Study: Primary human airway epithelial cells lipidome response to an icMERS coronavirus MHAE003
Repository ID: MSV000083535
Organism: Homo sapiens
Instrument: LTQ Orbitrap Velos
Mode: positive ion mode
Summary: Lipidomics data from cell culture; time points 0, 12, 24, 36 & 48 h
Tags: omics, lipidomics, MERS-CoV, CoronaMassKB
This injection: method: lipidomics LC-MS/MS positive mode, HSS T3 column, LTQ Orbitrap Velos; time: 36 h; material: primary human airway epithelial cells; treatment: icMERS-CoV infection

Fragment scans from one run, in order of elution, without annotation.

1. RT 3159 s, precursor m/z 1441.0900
706.7481 552
707.7915 892
708.7762 641
709.8140 102
720.7924 86
721.7942 143
722.8037 111
732.8335 543
733.7963 999
734.8037 743
735.8018 132
746.8323 70
747.8180 167
748.8372 113
749.9542 24
890.9309 52
891.8638 54
916.0211 28
916.9626 61
917.8740 49
1381.4360 76
1382.4777 34

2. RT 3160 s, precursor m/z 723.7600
102.0914 100
106.1437 26
113.8477 29
184.0731 999
185.0770 105
195.0486 25
195.0560 24
223.0278 28
283.2632 122
284.2648 73
293.1403 26
340.3239 73
344.1912 27
351.8528 34
380.9660 30
399.1703 33
447.7611 29
539.4573 26
559.0901 28

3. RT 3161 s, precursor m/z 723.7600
184.1094 494
185.2080 125
340.4213 231
363.4269 87
365.4449 64
371.3629 114
389.4376 47
407.4795 80
467.5198 91
497.4924 62
504.6775 102
540.7694 71
578.8459 49
582.7148 54
597.6679 63
599.7659 72
603.9045 54
607.7524 58
611.4416 83
622.6633 160
625.7587 169
649.7234 218
660.8176 47
664.1771 130
665.8717 177
667.6611 377
671.0183 98
673.8606 78
677.8373 128
678.7845 630
681.8380 85
684.5427 122
687.7065 117
691.7594 95
705.7705 999
706.8254 326

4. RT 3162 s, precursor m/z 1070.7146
498.6003 49
566.7490 138
584.7687 999
746.8046 273
757.8584 31
908.8761 447
912.9308 34
928.9377 30
1052.9799 77

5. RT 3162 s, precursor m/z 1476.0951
706.8737 23
732.7838 999
733.8782 33
742.9196 23
743.8810 35
744.8093 831
746.7963 116
758.8301 135
770.8359 29
915.8875 58
927.8441 59
1109.8236 20
1417.4349 56

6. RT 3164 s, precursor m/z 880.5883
312.0847 138
409.4901 119
521.8333 186
547.4545 246
561.7114 157
594.1124 181
599.7363 118
603.7745 222
614.5458 130
619.2239 183
627.7362 209
629.8014 123
635.8737 115
640.6503 112
673.0714 112
682.2252 190
709.4556 128
724.7491 154
733.8392 128
735.8107 199
738.8101 118
739.6659 113
744.1748 250
768.9962 535
806.9684 149
814.2753 117
820.8339 137
822.9729 160
839.8928 112
845.0859 118
845.9539 170
849.1475 509
861.9678 123
863.1117 999
863.8055 326
864.4277 132

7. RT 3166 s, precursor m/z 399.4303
129.1285 25
149.1310 23
171.1221 81
175.1601 25
186.1776 36
189.1187 43
199.1540 268
215.2555 23
217.2639 42
231.2094 93
239.2097 24
255.2535 423
271.3304 103
274.3404 25
287.3064 41
299.2454 999
311.3458 87
326.3222 29
352.7089 32
354.3607 57
363.3774 53
382.4033 98
383.4377 24

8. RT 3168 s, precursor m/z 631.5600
176.2274 73
177.2067 243
187.2401 123
201.2137 133
202.2386 100
518.7684 96
519.7717 166
556.8019 247
557.7866 196
573.7175 157
574.8421 134
575.7187 279
587.9204 66
594.9210 78
595.9191 88
612.9384 142
613.8126 999

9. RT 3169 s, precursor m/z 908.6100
290.3629 79
307.2961 76
308.3694 72
309.3462 44
322.2316 72
364.4148 151
429.3684 49
482.5844 45
544.8410 63
559.7349 79
566.9236 44
584.7837 999
585.6919 97
591.7684 44
601.8384 86
603.7448 481
622.0737 42
629.7530 51
714.8125 42
720.7433 45
722.7726 870
727.9889 44
738.8708 61
746.7487 72
768.0007 53
795.3884 101
797.0454 94
846.9911 49
851.0077 46
873.0201 42
874.1309 72
876.8794 88
886.4545 47
890.1956 91
891.0206 384
892.0201 112

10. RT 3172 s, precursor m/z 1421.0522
448.4877 56
468.8528 28
687.6196 67
688.7780 999
689.7642 314
690.7122 39
702.8640 92
704.0436 39
704.7926 35
706.7561 54
707.9537 40
714.8638 91
715.6674 37
729.9308 75
730.7285 66
732.8212 998
733.8251 570
746.8439 196
747.7468 64
781.7818 26
812.8439 31
818.8574 48
872.7786 35
910.9391 33
915.9033 207
916.8175 58
926.7140 34
1121.5494 41
1140.3107 27
1289.2694 26
1317.6926 31
1361.3756 73
1362.5504 69
1377.5525 38
1384.5646 86
1403.6730 57

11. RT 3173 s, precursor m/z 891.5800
413.3884 41
424.1339 52
504.6849 44
538.0225 92
561.0345 57
566.6599 43
585.5060 47
607.6475 162
623.7920 60
629.8975 262
630.8699 240
631.8232 999
633.0695 52
642.7084 47
685.1339 50
707.4929 67
708.7605 45
716.8073 64
728.8263 43
732.8309 104
733.8068 46
734.9143 59
759.8861 40
772.1827 106
772.9277 55
776.1156 120
815.7723 42
832.9420 70
834.0345 70
848.8549 53
858.9806 39
859.9592 130
869.4668 43
873.1365 74
873.9216 452
874.8717 60

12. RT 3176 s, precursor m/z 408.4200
114.0013 139
155.1541 208
263.3103 124
296.3413 189
298.7033 138
353.3967 105
366.6763 999

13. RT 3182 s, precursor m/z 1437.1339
705.8019 463
706.7930 486
719.6996 28
720.8046 67
732.7686 999
733.7650 223
734.6603 23
746.7889 114
747.8754 25
889.9711 26
915.8519 658
916.8733 282
1379.4067 28

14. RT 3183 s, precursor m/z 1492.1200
732.8062 911
733.7921 914
734.7785 193
746.7856 128
747.8195 143
748.8340 33
758.1163 78
758.8682 847
759.8209 999
760.8132 275
772.7621 104
773.8201 145
774.8201 44
915.8811 45
916.8696 63
941.9420 42
942.9044 70
943.9847 22
1432.4175 97
1433.4852 45

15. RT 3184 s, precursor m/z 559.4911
447.5204 999
448.4498 34
541.7263 28
544.6497 96

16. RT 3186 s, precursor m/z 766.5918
184.1126 999
184.9378 46
227.2736 302
283.3491 372
285.3215 37
377.3508 34
583.7892 32
624.8104 32
625.7391 149
681.7615 26
706.7484 33
707.7079 130
747.9844 35
748.8079 291
749.7317 48

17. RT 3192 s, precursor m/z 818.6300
184.2141 493
186.1440 108
309.3790 106
375.3271 64
518.2349 75
522.5966 108
536.4362 77
538.8525 58
559.7471 77
562.4753 181
577.7496 63
599.8552 70
631.6356 163
632.8222 122
633.8258 521
646.9537 65
659.7873 104
677.7795 157
691.6548 97
699.6238 57
706.8063 86
720.8365 107
731.0067 65
732.9564 326
733.8650 999
734.9205 90
745.7102 59
747.9536 70
758.7866 300
759.7529 156
760.8705 375
781.7960 56
786.0875 58
800.0854 100
800.9751 434
801.9537 156

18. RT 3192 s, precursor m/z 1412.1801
705.8278 773
706.8062 999
707.7885 320
719.7857 35
720.9192 49
758.8408 24
888.9053 332
889.9146 638
890.8926 219

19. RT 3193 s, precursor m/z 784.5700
184.1526 999
185.1188 239
186.1261 57
723.9380 20
724.7723 107
725.8307 35
766.8177 26

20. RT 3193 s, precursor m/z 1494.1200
732.7742 334
733.8198 786
734.8331 815
735.8884 452
736.8649 87
746.9539 48
747.9209 126
748.8955 99
749.8527 72
758.8575 330
759.8318 865
760.8365 999
761.8258 491
762.8351 61
772.8475 50
773.9513 116
774.9361 127
775.9842 65
916.9365 33
917.9841 46
919.0455 47
943.0057 37
944.0054 49
944.9370 44
1434.4686 119
1435.4370 31

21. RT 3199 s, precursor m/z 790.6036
184.1512 37
603.6993 148
604.8475 155
605.7393 999
606.5583 23
732.7603 875
772.9324 40

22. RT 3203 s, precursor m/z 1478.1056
717.8372 20
718.9144 36
719.8157 48
720.7730 824
732.8385 59
733.8829 53
734.7976 134
744.7822 60
745.7867 65
746.8612 47
758.7863 999
759.7928 67
772.7777 146
903.8387 49
941.9087 54
942.8798 21
1419.5284 62

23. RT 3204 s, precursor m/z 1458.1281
290.0771 74
308.2717 131
368.0033 49
411.4440 49
420.9130 33
502.5167 34
657.4390 58
698.8589 39
705.3486 34
706.8286 58
721.4053 34
723.0371 62
724.0714 43
726.9709 87
734.0004 137
759.8678 96
873.8551 37
882.9034 822
883.9486 999
884.5762 76
889.4486 71
890.8226 36
1087.7992 58
1088.8777 34
1092.0597 78
1098.1305 92
1118.1611 124
1178.8138 39
1191.0165 72
1241.3226 91
1359.6450 39
1374.2433 49
1384.9819 49
1400.7537 43
1410.9884 80
1432.1553 87

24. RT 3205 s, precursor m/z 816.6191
184.1310 378
184.8788 25
629.8444 121
630.7107 146
631.7676 999
632.5413 22
633.8807 27
756.8507 41
758.9292 459
798.8812 30
808.4546 35

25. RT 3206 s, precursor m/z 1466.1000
706.8183 37
707.7818 39
732.7990 909
733.7786 999
734.7871 216
746.8048 126
747.7816 160
748.8826 38
758.7744 42
759.7888 63
760.8518 28
915.8129 41
916.8784 72
943.0040 39
944.0416 24
1406.5055 45
1407.4869 23

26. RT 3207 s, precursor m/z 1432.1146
308.3482 54
315.2344 48
355.8061 32
437.1294 36
456.3636 54
600.6969 46
658.5796 39
733.0179 111
740.9384 102
742.8270 32
754.8896 25
758.9091 441
759.8951 285
760.9170 230
793.7386 59
810.8707 47
856.8060 811
857.8279 789
882.8384 999
883.9010 766
889.9098 115
898.1803 38
939.0801 38
1033.0579 34
1071.8593 82
1156.6595 31
1221.2379 35
1261.8330 37
1268.5009 40
1277.2716 99
1300.9222 103
1367.3430 37
1380.4315 44
1381.2666 38
1405.7542 39
1430.4199 26

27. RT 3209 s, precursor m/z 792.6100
184.0884 999
607.8685 41
651.8894 23
733.8984 39
734.9175 21
774.8403 211

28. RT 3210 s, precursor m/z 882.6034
307.3218 75
308.3251 502
315.2905 60
324.2421 81
420.4640 62
504.5529 138
548.6763 79
555.7894 114
561.7266 86
585.5417 126
590.3054 107
600.5867 110
605.8477 77
616.6532 118
622.8362 140
625.8654 76
628.4197 174
642.7644 159
665.7346 79
689.2303 80
696.7596 999
697.8699 241
708.5088 127
762.0790 257
769.9408 395
771.0114 207
797.0278 72
822.8353 219
824.8995 134
829.1556 199
838.8135 81
847.3442 134
848.0321 106
863.9576 87
865.1370 583
866.0671 137

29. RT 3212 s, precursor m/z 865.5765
583.6660 21
605.8453 38
680.9183 34
732.1472 29
732.8361 143
733.8124 324
734.7865 999
735.7439 33
804.4545 22
847.3430 24
848.0785 59
848.8101 28

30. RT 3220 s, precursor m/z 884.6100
298.2720 101
307.2487 97
308.2631 120
352.4070 201
512.4698 91
546.5479 139
551.6299 95
561.9551 156
588.0819 114
618.9247 144
629.8238 171
630.7528 174
644.5687 104
647.7966 96
675.5339 98
682.1406 168
688.9120 155
690.7706 372
698.9253 135
700.0385 124
745.0990 131
754.7976 97
756.3641 315
771.9164 181
772.9728 210
810.7469 112
824.8193 371
826.2042 132
826.8615 765
827.5339 121
849.1556 221
852.9774 262
856.8900 99
866.0646 128
866.9252 999
867.7870 215
